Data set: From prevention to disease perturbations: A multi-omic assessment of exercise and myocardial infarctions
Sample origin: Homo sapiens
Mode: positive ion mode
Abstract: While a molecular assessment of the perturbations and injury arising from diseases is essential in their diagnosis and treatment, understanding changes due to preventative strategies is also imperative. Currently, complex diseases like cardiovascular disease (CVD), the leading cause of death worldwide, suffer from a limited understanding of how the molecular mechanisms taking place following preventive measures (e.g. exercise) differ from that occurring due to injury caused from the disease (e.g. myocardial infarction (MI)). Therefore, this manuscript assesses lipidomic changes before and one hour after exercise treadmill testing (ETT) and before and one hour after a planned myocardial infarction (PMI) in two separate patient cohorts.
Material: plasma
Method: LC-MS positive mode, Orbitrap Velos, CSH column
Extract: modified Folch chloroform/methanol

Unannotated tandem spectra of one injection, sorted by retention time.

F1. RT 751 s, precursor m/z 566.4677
547.477 [100.00]
322.263 [42.68]
321.302 [33.68]
548.426 [14.14]
272.313 [8.27]
383.282 [7.55]
382.273 [4.41]
323.252 [3.83]
481.380 [3.14]

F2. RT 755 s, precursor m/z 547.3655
321.206 [100.00]
364.248 [21.06]
322.209 [19.08]
265.143 [7.43]
365.251 [4.41]
221.117 [3.21]

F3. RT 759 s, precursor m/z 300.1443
283.137 [100.00]
272.267 [91.31]
281.304 [51.32]
227.177 [46.85]
168.082 [23.05]
264.036 [21.24]
240.194 [19.85]
171.173 [19.82]
216.107 [18.69]
253.989 [18.18]
225.142 [17.64]
220.853 [15.17]
271.184 [14.50]
200.191 [14.05]
215.252 [13.99]
222.167 [13.83]
212.125 [13.43]
268.111 [11.66]
179.858 [10.77]
232.289 [10.50]
257.111 [10.11]
151.199 [9.82]

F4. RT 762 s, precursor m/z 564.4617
270.224 [100.00]
546.396 [50.93]
321.158 [25.81]
508.356 [11.56]
547.340 [9.52]
545.422 [5.67]
518.437 [4.19]
382.159 [3.11]

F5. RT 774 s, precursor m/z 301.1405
272.311 [100.00]
245.148 [88.68]
283.280 [79.89]
240.202 [45.25]
173.120 [42.01]
269.197 [33.54]
240.988 [33.05]
259.270 [32.28]
243.087 [31.92]
219.139 [30.41]
258.170 [30.03]
255.210 [29.04]
199.219 [27.40]
127.065 [23.85]
273.168 [22.73]
177.010 [19.48]
264.197 [19.40]
122.994 [17.91]
226.056 [17.88]
214.778 [17.58]
97.010 [16.74]
151.104 [16.54]

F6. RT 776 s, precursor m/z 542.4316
271.283 [100.00]
270.280 [78.95]
542.432 [78.14]
272.286 [12.88]
298.174 [11.50]
197.081 [10.23]
297.170 [10.12]
198.085 [5.19]
169.086 [4.78]
289.294 [3.54]

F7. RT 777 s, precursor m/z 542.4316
271.273 [100.00]
272.161 [8.16]
298.160 [7.61]
297.148 [7.34]
523.455 [3.47]

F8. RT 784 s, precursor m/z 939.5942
939.601 [100.00]
661.381 [12.70]
662.357 [2.70]
631.359 [1.68]

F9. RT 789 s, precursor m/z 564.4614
270.250 [100.00]
508.335 [76.76]
546.418 [53.96]
545.489 [17.94]
547.297 [9.47]
507.354 [7.14]
265.098 [6.43]
316.288 [5.26]
518.290 [5.03]
527.476 [4.87]
321.217 [3.99]

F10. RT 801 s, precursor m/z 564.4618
508.365 [100.00]
270.242 [35.01]
546.427 [9.01]

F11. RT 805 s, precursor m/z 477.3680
167.993 [100.00]
357.148 [62.20]
164.920 [61.57]
309.242 [39.16]
128.954 [31.26]
277.217 [26.36]
265.143 [21.51]
175.114 [15.19]
380.040 [14.38]
278.216 [13.75]
301.955 [13.75]
169.990 [13.37]
264.867 [13.33]
459.355 [13.18]
207.158 [13.16]
455.099 [12.80]
254.916 [12.75]
347.882 [12.60]
123.117 [12.52]
396.417 [12.27]
402.414 [11.96]
293.956 [11.89]

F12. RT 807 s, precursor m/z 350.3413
171.091 [100.00]
218.124 [90.04]
332.186 [8.18]
143.110 [6.46]
144.179 [5.50]
333.343 [4.05]
115.121 [3.35]
196.226 [3.30]
182.230 [3.05]

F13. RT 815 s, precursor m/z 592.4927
298.290 [100.00]
592.499 [89.89]
574.521 [44.97]
321.194 [20.36]
575.472 [10.35]
299.322 [9.12]
573.858 [3.84]

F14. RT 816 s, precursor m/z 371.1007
266.999 [100.00]
355.070 [98.14]
285.010 [89.55]
281.051 [14.05]
149.045 [6.81]
299.061 [5.55]
339.038 [4.25]
268.979 [3.68]

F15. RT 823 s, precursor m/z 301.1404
245.146 [100.00]
241.167 [79.84]
283.131 [56.27]
282.155 [37.39]
240.101 [34.28]
171.070 [34.02]
264.991 [25.44]
273.160 [25.12]
284.290 [16.35]
255.290 [15.56]
164.089 [15.30]
176.981 [15.09]
183.179 [10.84]
173.101 [9.96]
159.170 [8.06]
182.217 [7.15]
215.756 [7.13]
243.006 [7.11]
129.092 [6.95]
163.205 [6.75]
165.175 [6.14]
148.100 [5.79]

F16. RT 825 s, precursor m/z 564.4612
270.252 [100.00]
508.378 [23.24]
546.419 [15.32]
265.142 [8.46]

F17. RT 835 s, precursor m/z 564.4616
270.221 [100.00]
508.362 [37.23]
546.445 [15.06]
265.117 [9.05]

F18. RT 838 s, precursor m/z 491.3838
226.253 [100.00]
472.413 [74.37]
491.384 [34.67]
265.144 [32.34]
371.163 [25.73]
473.417 [22.21]
164.921 [21.10]
244.264 [17.98]
227.255 [14.76]
291.195 [13.12]
128.954 [10.07]
242.248 [9.03]
252.266 [8.37]
167.993 [7.00]
262.253 [6.33]
243.252 [6.31]
266.149 [6.25]
357.145 [6.14]
191.110 [5.99]
278.818 [5.26]
252.231 [5.24]
292.192 [5.24]

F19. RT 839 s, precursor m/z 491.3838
472.447 [100.00]
473.470 [76.22]
226.214 [29.15]
482.838 [18.24]
270.192 [14.39]
433.301 [13.22]
459.449 [12.33]
455.279 [11.70]
265.292 [10.46]
430.989 [7.82]
447.395 [7.57]
330.351 [6.33]
371.187 [6.32]
434.381 [5.76]
407.111 [5.51]
403.325 [5.21]
364.421 [5.17]
474.426 [5.08]
253.284 [4.79]
349.295 [4.76]
329.163 [4.74]
432.204 [4.64]

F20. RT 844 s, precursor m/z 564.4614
270.273 [100.00]
508.382 [97.22]
546.413 [21.83]
507.446 [14.37]
265.107 [7.34]
536.522 [4.59]
509.071 [3.25]

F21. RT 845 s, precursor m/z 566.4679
566.469 [100.00]
271.283 [76.38]
270.280 [70.59]
509.403 [55.97]
508.398 [18.81]
510.407 [12.63]
265.144 [9.69]
547.457 [9.42]
266.148 [8.28]
451.326 [7.80]
272.286 [7.38]
537.472 [4.66]
221.118 [4.42]
222.121 [3.02]
237.149 [2.69]
477.378 [2.59]
165.055 [2.33]
238.152 [2.30]

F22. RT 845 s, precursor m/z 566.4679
509.482 [100.00]
271.302 [64.36]
508.738 [33.89]
547.491 [24.28]
510.366 [14.78]
265.309 [5.47]
537.465 [5.44]
548.454 [4.70]
266.334 [4.55]
272.282 [4.45]

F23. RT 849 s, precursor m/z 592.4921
298.267 [100.00]
574.401 [49.29]
321.151 [32.32]
382.280 [13.26]
575.414 [8.74]
299.353 [5.71]
265.064 [3.69]

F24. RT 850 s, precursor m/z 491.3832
226.253 [100.00]
472.411 [61.74]
371.162 [60.81]
265.143 [40.38]
164.920 [39.43]
252.268 [32.78]
291.194 [29.22]
472.452 [27.10]
473.414 [24.49]
128.954 [22.63]
378.299 [16.05]
175.108 [15.01]
268.333 [12.74]
474.203 [12.72]
370.655 [12.38]
159.893 [12.03]
116.019 [11.46]
320.900 [10.99]
277.944 [9.78]

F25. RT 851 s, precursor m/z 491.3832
473.474 [100.00]
472.425 [93.55]
491.376 [31.71]
483.015 [26.64]
455.330 [26.25]
226.237 [24.22]
433.078 [16.39]
409.232 [15.81]
378.218 [13.49]
474.317 [12.35]
371.260 [10.88]
265.242 [10.52]
482.223 [9.51]
430.877 [8.82]
406.384 [7.66]
307.222 [7.36]
361.256 [7.10]
435.403 [6.79]
434.036 [6.01]
407.129 [5.96]
447.294 [5.92]
322.192 [5.49]

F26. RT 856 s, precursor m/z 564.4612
270.224 [100.00]
508.347 [82.62]
546.415 [30.47]
507.338 [14.22]
265.107 [12.45]
547.319 [7.34]
536.400 [6.62]
237.072 [4.72]
382.245 [3.63]

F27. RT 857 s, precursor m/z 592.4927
592.501 [100.00]
298.323 [97.56]
574.494 [34.86]
321.216 [17.63]
575.520 [3.40]
299.267 [3.29]

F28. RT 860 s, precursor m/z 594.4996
594.500 [100.00]
299.314 [62.14]
298.311 [53.65]
322.210 [17.36]
575.487 [15.20]
321.207 [15.18]
300.317 [6.07]
592.489 [4.76]
576.492 [3.34]
323.213 [2.14]

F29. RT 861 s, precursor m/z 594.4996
299.371 [100.00]
575.528 [60.64]
322.276 [18.22]
321.287 [16.24]
576.489 [13.05]
300.335 [7.77]

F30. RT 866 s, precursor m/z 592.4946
298.317 [100.00]
592.491 [89.16]
574.478 [37.72]
321.200 [18.88]
575.424 [5.86]
299.269 [5.41]

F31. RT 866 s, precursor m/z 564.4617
270.282 [100.00]
508.420 [25.90]
546.455 [18.15]
265.151 [12.21]
221.207 [3.01]

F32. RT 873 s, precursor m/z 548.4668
270.285 [100.00]
219.185 [19.06]
492.441 [9.19]
305.201 [8.72]
530.433 [5.05]

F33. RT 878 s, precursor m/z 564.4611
270.270 [100.00]
508.388 [73.44]
546.439 [28.17]
265.153 [11.46]
507.438 [11.05]
536.447 [4.78]
237.159 [4.44]

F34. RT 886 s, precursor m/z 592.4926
574.522 [100.00]
321.260 [64.40]
299.288 [14.33]
575.452 [13.83]
382.308 [10.70]
265.279 [5.65]
322.175 [4.64]

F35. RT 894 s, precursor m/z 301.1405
283.171 [100.00]
245.090 [47.37]
241.079 [25.42]
255.288 [24.08]
284.094 [19.16]
177.149 [18.70]
173.197 [18.67]
282.143 [18.36]
243.188 [18.24]
188.970 [17.92]
171.084 [17.24]
217.154 [16.69]
113.991 [16.11]
264.160 [14.77]
273.303 [14.24]
219.105 [11.47]
123.086 [10.61]
262.754 [9.99]
163.168 [9.94]
253.257 [8.39]
259.275 [5.90]
98.983 [5.80]

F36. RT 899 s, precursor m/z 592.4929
298.248 [100.00]
592.487 [70.56]
574.473 [41.87]
321.176 [23.80]
575.448 [8.56]
299.267 [5.71]

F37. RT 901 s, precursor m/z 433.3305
275.082 [100.00]
289.067 [91.70]
141.071 [76.51]
127.068 [59.52]
148.963 [50.68]
85.079 [41.48]
293.150 [23.34]
99.134 [22.28]
307.143 [21.01]
415.501 [7.46]
416.318 [6.47]
320.979 [6.35]
274.054 [5.00]

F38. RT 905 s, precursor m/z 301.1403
283.223 [100.00]
245.174 [51.37]
240.149 [32.56]
282.203 [24.63]
171.074 [21.72]
200.013 [19.76]
227.185 [18.50]
151.059 [14.57]
195.165 [14.11]
284.090 [13.87]
177.141 [12.12]
257.121 [11.87]
238.292 [11.84]
241.174 [11.03]
269.218 [8.73]
97.107 [7.95]
220.253 [7.54]
273.320 [7.08]
254.914 [7.07]
263.083 [5.51]
264.077 [5.33]
219.259 [4.92]

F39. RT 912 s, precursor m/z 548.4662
270.271 [100.00]
548.469 [31.05]
219.190 [27.42]
305.169 [12.04]
492.431 [10.10]

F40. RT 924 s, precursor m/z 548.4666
270.210 [100.00]
492.321 [58.64]
530.486 [37.16]
272.323 [36.67]
219.203 [24.27]
354.230 [19.60]
531.364 [14.56]
305.204 [12.83]
345.174 [10.22]
210.174 [8.89]
529.648 [7.53]
277.120 [6.27]
489.295 [5.75]
254.302 [4.44]
422.323 [4.15]
264.223 [4.02]
221.162 [3.88]
490.238 [3.76]
512.969 [3.55]
488.055 [3.38]
282.317 [3.10]

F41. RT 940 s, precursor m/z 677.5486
184.073 [100.00]
185.077 [26.76]
186.078 [11.79]

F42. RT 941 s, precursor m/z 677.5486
184.062 [100.00]
184.956 [20.52]
658.474 [11.02]
659.506 [3.98]
185.995 [3.61]

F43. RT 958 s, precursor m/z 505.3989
496.814 [100.00]
487.499 [46.02]
488.339 [44.36]
447.159 [22.12]
445.086 [21.95]
486.538 [20.17]
497.465 [19.45]
477.421 [19.03]
446.116 [14.25]
407.317 [13.02]
469.397 [9.89]
442.218 [9.37]
255.225 [9.12]
468.471 [8.73]
470.179 [8.65]
328.936 [8.29]
462.474 [7.60]
362.411 [7.24]
266.274 [6.46]
299.132 [6.34]
450.446 [6.32]
390.068 [6.31]

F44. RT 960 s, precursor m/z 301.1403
283.280 [100.00]
159.189 [67.76]
217.176 [54.90]
282.291 [53.92]
245.085 [50.78]
240.254 [47.67]
199.053 [45.84]
273.269 [35.68]
189.033 [30.35]
265.173 [29.23]
153.119 [25.90]
146.001 [23.95]
235.107 [19.90]
170.942 [18.45]
215.104 [17.40]
205.235 [14.39]
259.212 [14.29]
99.120 [14.06]
106.104 [11.46]
222.198 [10.97]
182.054 [10.83]
161.170 [10.65]

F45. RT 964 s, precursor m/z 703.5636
184.103 [100.00]
185.009 [19.65]
684.565 [13.57]
685.574 [4.27]

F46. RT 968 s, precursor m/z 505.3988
496.923 [100.00]
487.556 [72.75]
488.897 [20.47]
449.103 [14.09]
378.703 [13.98]
477.551 [13.68]
333.854 [8.36]
420.364 [7.86]
455.441 [7.20]
323.131 [5.60]
279.322 [5.40]
446.457 [5.31]
393.704 [5.28]
354.354 [5.22]
459.865 [4.68]
461.387 [4.50]
347.359 [4.21]
451.308 [4.21]
416.273 [4.19]
308.216 [3.91]
155.017 [3.81]
472.549 [3.39]

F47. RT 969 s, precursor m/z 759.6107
700.480 [100.00]
576.444 [88.43]
723.563 [71.48]
184.053 [60.11]
741.370 [53.56]
701.430 [33.62]
724.550 [32.25]
699.554 [28.42]
523.246 [24.02]
575.598 [19.87]
742.369 [17.61]
487.341 [14.90]
577.484 [14.12]
618.468 [10.19]
574.889 [7.84]
522.361 [7.32]
725.584 [6.85]
621.068 [6.40]
281.196 [6.07]
496.009 [5.59]
729.214 [5.28]
668.589 [5.26]

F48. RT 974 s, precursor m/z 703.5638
184.033 [100.00]
185.036 [19.58]
684.551 [12.32]
685.553 [4.65]

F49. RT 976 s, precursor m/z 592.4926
298.330 [100.00]
536.453 [22.05]
574.492 [13.94]
265.153 [7.53]

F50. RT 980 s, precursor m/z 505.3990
497.082 [100.00]
487.435 [78.86]
445.388 [38.72]
488.226 [18.26]
423.276 [13.00]
411.219 [12.71]
469.310 [9.94]
468.561 [9.70]
370.912 [9.06]
460.210 [7.67]
461.287 [7.48]
448.420 [7.29]
281.106 [6.66]
486.761 [6.57]
482.880 [6.13]
447.504 [6.05]
415.285 [5.92]
243.180 [5.55]
221.102 [5.33]
436.488 [5.28]
434.881 [5.28]
217.251 [4.85]

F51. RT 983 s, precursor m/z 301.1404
283.219 [100.00]
245.062 [67.72]
273.144 [42.10]
282.139 [31.58]
258.717 [26.64]
255.170 [23.68]
241.070 [19.71]
284.308 [16.15]
111.111 [15.43]
188.888 [14.41]
170.942 [14.04]
173.096 [13.86]
239.255 [11.56]
228.121 [9.48]
198.961 [7.63]
263.117 [7.58]
225.257 [7.41]
106.124 [7.39]
133.117 [7.34]
236.894 [7.22]
241.826 [6.80]
230.086 [6.76]

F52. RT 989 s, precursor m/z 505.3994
487.414 [100.00]
497.100 [50.20]
308.197 [27.15]
265.219 [23.13]
445.362 [23.05]
473.734 [12.67]
267.211 [11.55]
221.219 [10.28]
488.440 [8.89]
429.293 [8.51]
405.411 [8.20]
141.005 [8.06]
228.101 [7.86]
411.021 [7.18]
447.393 [6.84]
355.962 [5.55]
127.075 [5.27]
364.452 [4.89]
345.379 [4.88]
421.173 [4.67]
291.339 [4.61]
174.080 [4.30]

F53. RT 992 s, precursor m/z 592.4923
298.289 [100.00]
536.423 [92.58]
574.450 [20.42]
535.616 [15.47]
265.124 [6.63]
537.294 [4.35]
564.485 [4.34]

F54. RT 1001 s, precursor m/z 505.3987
497.060 [100.00]
487.507 [63.96]
488.429 [32.54]
447.190 [23.55]
473.391 [21.01]
496.244 [18.02]
445.503 [17.09]
267.108 [15.10]
463.862 [12.93]
390.388 [10.55]
477.790 [10.21]
387.289 [10.12]
377.350 [8.31]
415.424 [7.52]
228.204 [7.18]
336.257 [6.63]
448.174 [6.44]
472.528 [6.26]
389.166 [5.98]
353.933 [5.94]
346.812 [5.29]
344.008 [5.23]

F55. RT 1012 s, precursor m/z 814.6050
631.469 [100.00]
184.073 [78.32]
146.982 [43.41]
609.487 [20.80]
755.463 [11.41]
796.575 [3.82]
513.237 [3.45]

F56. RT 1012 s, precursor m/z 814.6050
755.464 [100.00]
756.561 [13.84]
631.495 [13.68]

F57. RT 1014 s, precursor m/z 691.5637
184.058 [100.00]
185.008 [20.25]
672.537 [12.48]
673.573 [3.80]

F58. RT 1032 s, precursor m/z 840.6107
781.525 [100.00]
782.641 [85.69]
184.055 [20.69]
657.562 [16.43]
780.895 [14.98]
802.587 [14.12]
627.630 [11.86]
803.660 [5.61]
655.604 [4.40]
822.768 [3.52]

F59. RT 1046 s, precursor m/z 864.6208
621.486 [100.00]
146.982 [73.93]
745.477 [56.20]
502.330 [56.05]
804.546 [44.21]
599.501 [31.69]
623.490 [29.52]
184.074 [20.78]
747.486 [20.29]
596.472 [15.15]
806.564 [10.51]
584.318 [9.36]
720.466 [7.76]
266.065 [7.30]
681.374 [6.69]
601.501 [5.86]
306.091 [5.79]
465.237 [5.41]
622.494 [5.00]
443.253 [4.37]
576.614 [4.32]
300.301 [4.05]

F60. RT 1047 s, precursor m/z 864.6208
804.588 [100.00]
806.590 [47.12]
779.612 [15.62]
502.364 [12.08]
805.617 [3.52]
584.383 [3.31]
846.700 [3.27]

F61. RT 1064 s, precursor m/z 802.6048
184.073 [100.00]
619.468 [50.93]
146.982 [28.17]
185.077 [9.33]
597.489 [6.62]
743.452 [5.97]
683.449 [4.32]
502.329 [3.98]
661.513 [3.78]
444.216 [3.23]
445.219 [3.15]
186.077 [3.02]

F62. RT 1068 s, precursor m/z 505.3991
496.725 [100.00]
487.517 [93.80]
497.482 [34.57]
488.506 [34.28]
486.405 [32.96]
447.476 [21.92]
362.277 [20.54]
446.398 [19.52]
429.372 [18.80]
266.253 [18.64]
281.190 [18.36]
263.290 [16.20]
445.422 [16.11]
469.355 [15.33]
407.278 [12.72]
464.477 [11.98]
148.903 [10.73]
484.860 [10.30]
417.296 [9.81]
323.375 [8.45]
257.188 [8.04]
423.205 [7.54]

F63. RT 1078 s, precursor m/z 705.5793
184.080 [100.00]
185.020 [18.15]
686.589 [14.04]
